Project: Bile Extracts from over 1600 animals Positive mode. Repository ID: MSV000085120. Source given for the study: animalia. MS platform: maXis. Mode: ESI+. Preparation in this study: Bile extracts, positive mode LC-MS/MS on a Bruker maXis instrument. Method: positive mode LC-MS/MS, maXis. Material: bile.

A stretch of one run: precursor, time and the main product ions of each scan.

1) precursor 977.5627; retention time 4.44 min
126.0221[4], 208.0600[2], 335.2324[5], 339.2677[2], 353.2457[10], 354.2472[3], 460.2516[7], 464.2802[83], 465.2847[22], 466.2832[8], 478.2602[100], 479.2629[29], 480.2621[8], 482.2910[10], 483.2989[2]

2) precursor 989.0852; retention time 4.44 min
464.2805[100], 465.2841[30], 466.2831[9], 478.2603[55], 479.2634[17], 480.2652[6], 482.2918[41], 483.2963[13], 484.2917[3], 500.3029[16], 501.3064[5]

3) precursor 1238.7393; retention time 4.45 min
464.2818[100], 465.2857[30], 466.2334[2], 466.2827[8], 478.2621[25], 479.2585[6], 480.2548[2], 482.2918[67], 483.2940[20], 484.2904[6], 500.3038[37], 501.3062[13], 502.3003[3], 522.2831[2], 977.5490[3], 978.5352[2], 981.5891[5], 982.6149[3], 999.6046[38], 1000.6099[26], 1001.6082[13], 1002.5940[3]

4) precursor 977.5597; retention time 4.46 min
126.0215[4], 208.0642[2], 335.2332[6], 336.2394[2], 339.2693[3], 342.1718[2], 353.2467[12], 354.2482[3], 460.2510[7], 461.2514[2], 464.2805[78], 465.2864[26], 466.2852[7], 478.2602[100], 479.2629[30], 480.2614[9], 482.2924[7]

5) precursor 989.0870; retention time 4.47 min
464.2800[100], 465.2838[31], 466.2801[10], 467.2828[3], 478.2603[55], 479.2635[17], 480.2642[6], 482.2917[42], 483.2933[12], 484.2926[5], 500.3001[15], 501.3083[4]

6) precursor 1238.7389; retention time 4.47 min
464.2796[100], 465.2853[27], 466.2815[10], 467.2829[3], 478.2613[27], 479.2650[8], 480.2587[4], 482.2903[75], 483.2947[22], 484.2909[7], 500.3027[44], 501.3053[14], 502.3061[3], 522.2929[2], 977.5598[4], 978.5585[3], 981.5938[4], 982.6101[3], 999.6052[45], 1000.6046[29], 1001.6118[13], 1002.6177[5]

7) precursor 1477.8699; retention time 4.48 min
464.2815[100], 465.2839[31], 466.2822[8], 467.2820[2], 478.2594[21], 479.2663[7], 480.2650[3], 482.2915[72], 483.2958[23], 484.2931[7], 500.3034[43], 501.3058[12], 502.2987[3], 977.5584[3], 981.5911[4], 982.5837[2], 999.6016[38], 1000.6080[22], 1001.6084[11], 1002.6160[4]

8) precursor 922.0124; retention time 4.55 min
126.0263[1], 152.0721[1], 194.1175[30], 195.1178[7], 201.1579[1], 240.1262[1], 280.1111[1], 283.1069[2], 301.1220[4], 421.2280[3], 422.2099[2], 422.2433[2], 462.2658[1], 464.2799[16], 465.2815[6], 466.2885[1], 482.3004[2], 500.3070[2], 677.9503[2], 789.9921[4], 791.0134[1], 922.0134[100]

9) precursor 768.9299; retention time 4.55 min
208.0665[3], 270.2187[4], 274.1068[2], 339.2699[4], 353.2449[2], 462.2680[4], 464.2800[100], 465.2813[31], 466.2824[8], 467.2681[3], 478.2564[10], 479.2601[5], 480.2766[3], 482.2917[14], 483.2913[3], 486.2596[4], 502.2281[3], 504.2661[5], 522.2265[4], 522.2851[17], 523.2938[5], 538.2859[3]

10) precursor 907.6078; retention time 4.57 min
319.2415[5], 337.2509[26], 338.2545[7], 354.2764[100], 355.2793[27], 356.2795[3], 372.2877[72], 373.2906[20], 374.2928[3], 390.2989[19], 391.2988[5], 408.3084[33], 409.3095[9], 464.2806[46], 465.2837[12], 466.2854[4], 482.2899[7]

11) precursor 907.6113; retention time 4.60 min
189.1655[3], 201.1637[3], 208.0650[3], 227.1332[3], 319.2382[7], 337.2516[22], 338.2604[6], 339.2678[4], 354.2780[90], 355.2805[29], 356.2858[4], 372.2901[50], 373.2909[18], 390.2986[15], 391.3005[4], 408.3076[24], 409.3094[11], 464.2808[100], 465.2833[28], 466.2805[8], 482.2850[9], 483.3007[4]

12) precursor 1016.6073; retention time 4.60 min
337.2518[7], 462.2653[47], 463.2694[15], 464.2813[100], 465.2842[30], 466.2808[9], 480.2763[20], 481.2754[7], 482.2908[20], 483.2958[6], 486.2617[3], 498.2886[12], 499.2870[3], 500.3015[6], 504.2759[4], 516.2989[4], 522.2858[14], 523.2907[4], 538.2854[2]

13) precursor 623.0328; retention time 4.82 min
269.9371[4], 289.9424[7], 290.9278[4], 291.9376[4], 331.9511[12], 351.9601[8], 353.9538[5], 373.9648[5], 391.9723[4], 393.9698[21], 395.9670[4], 413.9756[15], 415.9714[13], 455.9863[22], 457.9847[6], 475.9919[23], 477.9877[37], 478.9795[5], 540.0057[100], 541.0084[11], 558.0176[33], 623.0317[99]

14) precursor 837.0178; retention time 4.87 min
379.2984[6], 380.2999[3], 502.2900[5], 503.3008[3], 504.3134[100], 505.3162[33], 506.3123[11], 507.3152[2], 520.3068[7], 521.3124[3], 522.3235[93], 523.3274[30], 524.3284[10], 538.3226[2], 540.3371[16], 541.3387[7], 542.3272[2], 558.3462[6], 562.3162[2], 580.3243[9], 581.3273[3], 612.2584[2]

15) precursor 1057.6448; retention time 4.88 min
379.2986[6], 380.3018[3], 464.2800[18], 465.2863[7], 466.2846[3], 482.2932[4], 502.2974[17], 503.3005[5], 504.3143[100], 505.3170[34], 506.3218[9], 520.3080[25], 521.3127[8], 522.2157[5], 522.3233[100], 523.3260[34], 524.3232[11], 538.3187[5], 540.3351[14], 541.3360[5], 558.3433[3], 580.3286[5]

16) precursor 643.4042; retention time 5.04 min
109.1038[11], 135.1134[13], 145.1015[13], 157.0808[14], 171.0733[14], 213.1578[12], 251.1855[12], 253.1889[22], 255.2067[21], 269.2185[14], 377.3185[44], 378.3257[11], 395.3317[100], 396.3342[32], 397.3100[24], 411.2867[11], 413.2748[12], 413.3380[22], 414.3448[17], 415.3232[54], 416.3133[19], 571.3665[16]

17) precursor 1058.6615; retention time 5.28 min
383.3283[4], 401.3357[2], 436.3770[4], 441.3339[13], 442.3367[4], 459.3436[4], 481.2980[4], 504.3135[12], 505.3184[4], 506.3280[100], 507.3314[34], 508.3316[10], 522.3217[6], 523.3257[2], 524.3392[32], 525.3391[10], 526.3393[4], 534.3431[3], 539.2996[6], 540.3181[3], 542.3501[10], 543.3541[3]

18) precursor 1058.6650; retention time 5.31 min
383.3291[6], 401.3397[2], 436.3745[4], 441.3315[16], 442.3349[5], 459.3430[7], 460.3475[2], 481.2946[4], 504.3129[10], 505.3178[3], 506.3271[100], 507.3310[33], 508.3296[10], 524.3381[10], 525.3433[3], 539.2967[3]

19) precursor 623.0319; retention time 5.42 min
287.9457[5], 289.9388[9], 290.9278[6], 291.9350[4], 329.9548[5], 331.9539[10], 333.9525[5], 351.9594[7], 353.9510[4], 393.9697[23], 413.9745[16], 415.9703[17], 455.9867[21], 457.9832[6], 475.9944[23], 477.9906[39], 478.9858[5], 540.0063[100], 541.0091[12], 558.0173[32], 559.0228[4], 623.0321[90]

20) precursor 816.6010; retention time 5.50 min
211.2059[4], 252.2656[4], 282.2780[100], 283.2817[20], 300.2865[22], 301.2905[5], 383.3253[3], 441.3367[3], 520.3589[2], 573.2794[4]

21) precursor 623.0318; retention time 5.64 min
184.0739[9], 274.9294[5], 287.9480[6], 289.9420[5], 290.9285[6], 331.9549[13], 333.9433[5], 351.9644[7], 353.9565[5], 373.9623[5], 393.9664[22], 413.9769[19], 415.9730[16], 455.9893[24], 457.9846[7], 475.9921[22], 477.9860[44], 540.0056[96], 541.0096[11], 558.0120[29], 559.0244[5], 623.0341[100]

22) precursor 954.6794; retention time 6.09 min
104.1072[19], 184.0737[52], 313.2770[6], 367.3344[10], 379.3024[6], 381.3091[6], 383.3224[11], 384.3167[5], 397.3105[9], 398.3134[5], 399.3224[6], 401.3432[9], 417.2807[4], 454.2901[4], 455.3131[12], 464.2814[4], 504.3419[10], 505.3280[4], 518.3182[8], 522.3514[100], 523.3552[25], 524.3600[7]

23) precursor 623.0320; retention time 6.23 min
184.0734[24], 283.0195[12], 287.9492[9], 289.9370[7], 331.9544[11], 339.2850[5], 351.9617[7], 354.9393[4], 373.9643[6], 393.9676[26], 413.9766[14], 415.9665[14], 455.9832[16], 457.9810[9], 475.9921[18], 477.9860[39], 540.0075[100], 541.0101[11], 558.0128[34], 559.0219[5], 621.3097[4], 623.0302[79]

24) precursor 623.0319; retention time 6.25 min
144.0645[6], 184.0731[18], 289.9424[6], 290.9227[6], 329.9586[5], 331.9540[13], 351.9612[8], 354.9333[5], 391.9697[5], 393.9697[21], 413.9783[14], 415.9734[12], 455.9843[12], 457.9861[5], 475.9908[20], 477.9892[31], 478.9621[5], 478.9879[5], 540.0059[100], 541.0070[15], 558.0156[32], 623.0338[92]

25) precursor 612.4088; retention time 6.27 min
109.1023[3], 159.1158[3], 161.1346[3], 163.1453[3], 184.0733[5], 199.1437[3], 201.1613[4], 213.1640[6], 215.1754[4], 227.1779[8], 229.1922[3], 241.1942[3], 253.1972[6], 254.1963[3], 255.2124[5], 257.2248[5], 283.2416[8], 365.3179[100], 366.3210[30], 367.3218[4], 383.3283[14], 384.3293[4]

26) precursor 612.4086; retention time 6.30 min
109.1021[5], 141.0176[4], 145.1045[6], 163.1485[4], 184.0754[5], 201.1600[5], 213.1632[8], 215.1804[5], 227.1771[9], 229.1933[5], 253.1895[7], 255.2073[11], 257.2316[4], 271.2443[4], 283.2391[4], 317.2074[5], 365.3199[100], 366.3195[31], 367.3272[7], 383.3235[13], 384.3399[4], 471.2580[4]

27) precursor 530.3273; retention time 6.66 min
95.0842[8], 98.9852[17], 109.1007[7], 121.0999[11], 149.1310[10], 155.0083[13], 173.0167[13], 176.9922[25], 195.0036[51], 265.2552[8], 319.2210[8], 339.2858[100], 340.2864[26], 341.2941[14], 342.3058[24], 343.3133[7], 441.2319[9], 462.2683[13], 467.2996[6], 471.2872[16], 473.2926[14], 530.3292[37]

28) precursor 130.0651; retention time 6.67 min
103.0557[20], 103.0951[2], 104.0555[4], 128.0473[4], 130.0643[100]

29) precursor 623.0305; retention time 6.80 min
184.0718[47], 283.0184[7], 289.9412[5], 291.9407[7], 309.2041[7], 331.9529[16], 351.9579[10], 352.9483[5], 393.9710[23], 413.9784[15], 414.9698[5], 415.9776[15], 455.9823[20], 457.9888[8], 475.9912[22], 477.9891[52], 478.9749[5], 540.0052[100], 541.0109[14], 558.0186[34], 559.0247[5], 623.0294[96]

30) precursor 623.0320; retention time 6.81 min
125.9930[5], 184.0732[27], 287.9448[8], 289.9431[7], 290.9293[6], 331.9475[16], 333.9372[5], 351.9608[11], 353.9467[7], 371.9652[5], 393.9690[32], 413.9719[19], 415.9641[17], 455.9812[24], 457.9854[6], 475.9872[27], 477.9874[46], 478.9877[7], 540.0061[100], 541.0126[11], 558.0184[36], 623.0338[91]

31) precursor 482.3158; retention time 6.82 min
95.0839[13], 98.9824[11], 103.0345[10], 149.1139[10], 161.1338[12], 171.1152[11], 184.0717[20], 216.0374[9], 255.1987[9], 257.1939[10], 308.3232[35], 309.3351[15], 310.3056[28], 317.1986[9], 326.3565[9], 331.2074[12], 339.2901[10], 341.2415[9], 341.3001[100], 342.2845[16], 342.3091[21], 480.4216[14]

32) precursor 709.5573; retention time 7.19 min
351.2296[4], 353.2634[100], 354.2663[21], 355.2697[3], 377.2643[15], 378.2654[4], 379.2782[90], 380.2824[22], 381.2873[3], 383.1646[5]

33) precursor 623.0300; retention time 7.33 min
125.9918[5], 204.9711[6], 287.9425[5], 289.9402[7], 311.9415[5], 331.9503[11], 333.9469[6], 351.9615[6], 353.9523[6], 393.9673[21], 411.9807[4], 413.9727[17], 415.9687[13], 455.9854[16], 457.9794[8], 475.9974[17], 477.9896[31], 478.9858[5], 540.0081[100], 541.0140[15], 558.0147[30], 623.0305[83]

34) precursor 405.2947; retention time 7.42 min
95.0872[4], 123.1157[5], 124.9925[4], 135.0900[4], 143.0906[6], 150.9791[5], 159.1209[5], 161.0944[4], 184.0723[15], 198.0665[5], 201.9909[4], 223.0695[5], 225.0215[4], 225.0404[5], 251.0445[14], 313.2777[4], 402.3557[4], 405.2935[100]

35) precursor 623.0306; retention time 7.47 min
184.0744[6], 289.9380[8], 291.9418[8], 307.2300[6], 311.9397[6], 331.9520[17], 333.9500[5], 351.9647[8], 352.9514[6], 373.9653[7], 393.9714[20], 413.9792[10], 415.9744[17], 455.9841[28], 457.9769[6], 475.9962[16], 477.9897[37], 540.0040[88], 541.0096[17], 558.0168[33], 581.3519[9], 623.0314[100]

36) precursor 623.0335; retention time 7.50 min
125.9917[9], 184.0733[11], 245.9331[6], 269.9364[5], 289.9473[10], 331.9582[15], 333.9493[5], 351.9601[7], 352.9463[6], 353.9517[9], 393.9738[21], 413.9776[17], 415.9664[13], 455.9861[29], 457.9881[8], 475.9950[27], 477.9908[45], 540.0051[100], 541.0061[11], 558.0190[37], 559.0178[5], 623.0344[77]

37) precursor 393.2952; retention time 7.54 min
126.0268[9], 131.0629[5], 135.0000[4], 174.9979[4], 175.1176[4], 184.0709[7], 208.1243[4], 283.0978[5], 307.1363[8], 309.1654[4], 311.1714[7], 325.1395[9], 327.1606[17], 328.1718[4], 329.1775[10], 334.2858[4], 345.1764[4], 347.1877[26], 348.1927[7], 365.1859[5], 391.3038[6], 393.2922[100]

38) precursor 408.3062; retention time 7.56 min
108.0426[10], 136.0743[6], 150.0858[16], 152.0733[4], 164.1027[17], 178.1202[34], 179.1168[6], 184.0526[5], 184.0769[5], 192.1353[20], 194.1060[5], 206.1497[25], 248.1645[10], 250.1089[5], 250.1764[100], 251.1791[12], 266.1739[33], 267.1820[5], 278.2055[7], 296.1672[4], 317.2404[4], 368.2562[5]

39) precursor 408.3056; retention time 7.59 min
108.0364[5], 122.0574[3], 136.0752[12], 150.0865[16], 152.0714[4], 164.1043[22], 178.1210[35], 179.1007[3], 179.1259[3], 180.0929[5], 184.0722[3], 192.1352[9], 206.1225[4], 206.1489[23], 207.1559[3], 220.1694[3], 236.1604[5], 248.1627[12], 250.1767[100], 251.1789[13], 266.1703[29], 267.1728[4]

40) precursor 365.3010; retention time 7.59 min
95.0651[9], 95.0841[8], 97.0953[6], 105.0728[5], 108.0408[6], 121.1014[11], 135.1162[15], 153.0880[7], 161.1352[6], 175.1547[8], 201.1286[6], 243.2058[9], 276.1986[6], 283.0328[6], 299.0600[6], 365.2987[100]

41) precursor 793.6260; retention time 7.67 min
122.0584[3], 136.0734[4], 150.0878[8], 164.1041[9], 178.1195[12], 180.0992[3], 184.0717[8], 192.1353[8], 206.1514[15], 220.1664[10], 221.1741[26], 222.1806[6], 236.1611[44], 237.1646[6], 248.1611[7], 250.1761[100], 251.1800[17], 266.1716[24], 267.1725[3], 294.1661[3], 362.3011[8], 408.3062[2]

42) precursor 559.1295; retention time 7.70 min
223.0620[9], 224.0602[5], 225.0457[18], 226.0426[7], 227.0374[10], 229.0226[3], 285.0128[6], 286.0042[5], 287.0064[12], 288.0049[3], 299.0595[9], 300.0615[9], 301.0573[16], 302.0603[7], 304.0255[2], 305.0184[3], 355.0690[4], 356.0665[5], 357.0676[12], 358.0699[7], 359.0543[3], 559.1304[100]

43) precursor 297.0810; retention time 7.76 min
223.2076[6], 225.0410[44], 226.0462[6], 227.0218[9], 265.0229[12], 266.0036[9], 266.0312[7], 266.9974[25], 267.9746[13], 267.9981[17], 268.9975[13], 281.0573[13], 283.0306[100], 284.0332[35], 285.0180[13]

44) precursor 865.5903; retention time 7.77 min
184.0742[71], 215.1831[4], 225.1666[4], 353.2426[5], 381.2932[13], 382.2768[4], 431.1849[4], 465.2087[4], 481.3792[4], 485.3596[5], 497.3577[8], 503.2859[6], 503.3745[42], 504.2897[5], 504.3700[38], 505.3783[11], 506.2124[4], 680.5115[5], 681.4682[4], 803.5001[8], 863.5535[4], 865.5815[100]

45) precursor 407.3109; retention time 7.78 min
97.0717[6], 107.0880[4], 109.1019[4], 157.1009[6], 174.0732[4], 178.1203[4], 184.0694[5], 192.1372[4], 225.0341[9], 225.0612[4], 227.0617[5], 250.1185[4], 250.1745[9], 277.1401[4], 285.0766[5], 294.2103[4], 299.0614[4], 306.2711[4], 361.3386[7], 365.2703[5], 405.3186[5], 407.3132[100]

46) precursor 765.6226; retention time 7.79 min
184.0748[4], 379.2770[2], 381.2948[28], 382.2961[7], 385.2376[3], 407.3101[100], 408.2330[2], 408.3138[25], 409.3188[4]

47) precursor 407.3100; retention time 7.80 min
163.0752[4], 165.0990[3], 184.0746[11], 201.1688[4], 250.1736[6], 263.3085[3], 299.0531[4], 360.3186[5], 367.2631[6], 405.1731[3], 405.3095[5], 407.3109[100]

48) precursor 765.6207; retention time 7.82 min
184.0741[6], 379.2702[3], 381.2933[35], 382.2961[10], 383.2994[3], 385.2337[7], 407.3088[100], 408.3160[25], 409.3209[7]

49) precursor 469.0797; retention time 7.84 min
122.0598[4], 126.0326[4], 152.9951[4], 168.0603[4], 182.1375[4], 184.0765[4], 186.0609[4], 224.0486[5], 225.0381[7], 227.0374[5], 228.0484[6], 240.1079[4], 267.2740[6], 327.0717[5], 361.0163[12], 362.0246[4], 432.0763[6], 466.3057[4], 466.3828[5], 467.3262[4], 469.0822[100]

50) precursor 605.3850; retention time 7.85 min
104.0880[7], 104.1060[18], 165.0927[9], 184.0212[9], 184.0726[100], 200.9417[7], 207.0984[8], 245.0789[12], 275.0924[8], 278.0811[11], 321.0924[8], 323.2032[14], 325.2045[7], 385.2220[7], 426.2937[10], 543.2780[9], 545.3676[11], 572.3547[8], 588.3570[9], 588.4426[7], 603.3595[8], 605.3826[23]

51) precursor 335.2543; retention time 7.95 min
95.0817[8], 98.9826[9], 104.1041[6], 107.0903[6], 109.1059[6], 121.1057[7], 125.0009[17], 128.0214[5], 137.1167[4], 167.1077[4], 184.0150[5], 184.0735[100], 229.0138[6], 264.2629[40], 294.1993[6], 316.3082[4], 333.2354[6]

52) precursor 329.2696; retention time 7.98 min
107.0829[2], 119.0879[3], 125.0044[7], 135.0021[2], 143.0016[2], 179.1401[3], 184.0732[100], 185.0609[3], 185.0807[5], 228.2377[4], 236.2228[4], 236.2486[2], 264.2372[11], 264.2648[29], 265.2698[15], 289.1455[4], 327.0704[4], 327.2210[5], 327.2536[3]

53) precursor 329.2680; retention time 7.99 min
104.1088[3], 110.1104[3], 124.9974[10], 147.1115[3], 155.1429[2], 181.1094[3], 184.0175[5], 184.0749[100], 185.0692[3], 186.0782[3], 187.1320[4], 205.1984[3], 228.2295[2], 229.0883[2], 232.9585[2], 233.1117[3], 236.2378[4], 264.2650[44], 265.2455[4], 265.2768[5], 327.2747[3]

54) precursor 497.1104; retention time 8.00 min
104.1083[11], 121.0928[6], 126.0213[5], 130.0453[5], 145.0856[5], 173.0670[5], 184.0720[63], 185.0677[9], 187.1599[5], 208.0693[7], 226.9587[6], 227.0394[6], 313.2706[10], 332.1123[5], 469.0934[7], 470.0985[5], 477.1084[6], 482.4086[5], 494.3420[6], 495.3135[7], 495.3547[5], 497.1124[100]

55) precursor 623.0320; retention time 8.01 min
184.0767[10], 266.9221[5], 269.9321[6], 289.9385[6], 331.9526[8], 333.9383[7], 349.9657[6], 351.9592[8], 353.9551[6], 373.9708[6], 393.9698[22], 413.9748[23], 415.9663[17], 455.9816[22], 475.9917[31], 477.9865[50], 478.9635[6], 540.0062[100], 541.0103[14], 558.0188[36], 621.0993[6], 623.0289[96]

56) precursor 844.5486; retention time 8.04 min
146.9812[18], 184.0401[3], 184.0716[21], 500.3639[3], 501.3592[5], 529.2272[4], 643.4594[3], 657.5074[3], 658.5292[3], 659.4557[6], 659.5249[3], 661.4773[100], 662.4796[40], 663.4642[22], 664.4688[6], 665.4781[3], 785.2988[3], 785.4756[60], 786.4754[30], 787.4653[19], 788.4536[4], 844.5443[24]

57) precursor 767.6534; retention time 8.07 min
140.0795[6], 146.9794[10], 184.0752[24], 185.0807[9], 329.2419[5], 367.3166[100], 368.3182[23], 381.2728[5], 409.3196[5], 421.3262[13], 422.3341[5], 423.2985[12], 424.3091[4], 427.2910[7], 514.4496[10], 515.4659[8], 585.4569[9], 594.4756[10], 594.5085[7], 623.4651[5], 638.4626[8], 697.5058[8]

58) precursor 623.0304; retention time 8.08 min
184.0728[8], 269.9318[7], 289.9431[12], 331.9480[12], 333.9533[8], 351.9613[11], 353.9558[7], 373.9680[7], 393.9672[30], 395.9767[7], 413.9794[17], 415.9691[13], 455.9883[15], 457.9811[8], 475.9935[21], 477.9902[48], 540.0062[100], 541.0067[18], 558.0138[28], 620.0893[7], 621.0984[9], 623.0323[89]

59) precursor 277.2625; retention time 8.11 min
95.0610[19], 96.0647[1], 107.0501[1], 107.0636[3], 108.0694[3], 111.1268[2], 123.0869[2], 133.0937[1], 135.0959[3], 136.1013[2], 149.0196[2], 187.0488[1], 206.1743[1], 219.1759[2], 222.1133[1], 233.1139[2], 234.1957[2], 249.2315[2], 260.2202[2], 275.2563[1], 275.2825[1], 277.2626[100]

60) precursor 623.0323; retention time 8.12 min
117.0718[8], 171.0165[22], 289.9432[8], 293.2750[10], 331.9493[15], 351.9605[11], 353.9517[9], 393.9693[29], 395.9652[7], 413.9803[15], 415.9744[12], 455.9759[18], 475.9857[24], 477.9904[43], 478.9887[8], 540.0049[100], 541.0107[15], 558.0149[39], 605.5677[21], 620.0988[8], 621.1044[12], 623.0311[90]

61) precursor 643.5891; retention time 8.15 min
118.0981[2], 120.9976[3], 121.0152[5], 137.0108[6], 139.0221[3], 153.0035[9], 155.0210[23], 156.0185[6], 171.0145[100], 171.9845[3], 172.0102[16], 173.0152[6], 182.1392[2], 184.0741[4], 207.0872[4], 264.2708[3], 273.1837[2], 340.2097[2], 391.3016[21], 392.3087[6], 407.2978[4], 641.4108[4]

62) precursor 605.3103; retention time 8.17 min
137.0991[3], 165.0905[36], 166.0958[2], 184.0738[23], 213.1375[2], 504.2149[3], 504.2511[8], 505.2763[2], 545.2433[3], 563.0922[3], 563.2642[100], 564.1661[4], 564.2626[44], 565.2755[9], 603.3819[2], 605.3120[99]

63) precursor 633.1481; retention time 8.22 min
184.0736[8], 223.0594[11], 224.0615[6], 225.0429[8], 226.0505[4], 227.0351[7], 245.0782[4], 286.9959[4], 299.0627[5], 300.0591[6], 301.0566[8], 301.1341[4], 355.0706[6], 356.0727[4], 357.0688[8], 358.0675[7], 361.0221[4], 373.0789[5], 393.2919[4], 413.2654[29], 414.2643[9], 633.1494[100]
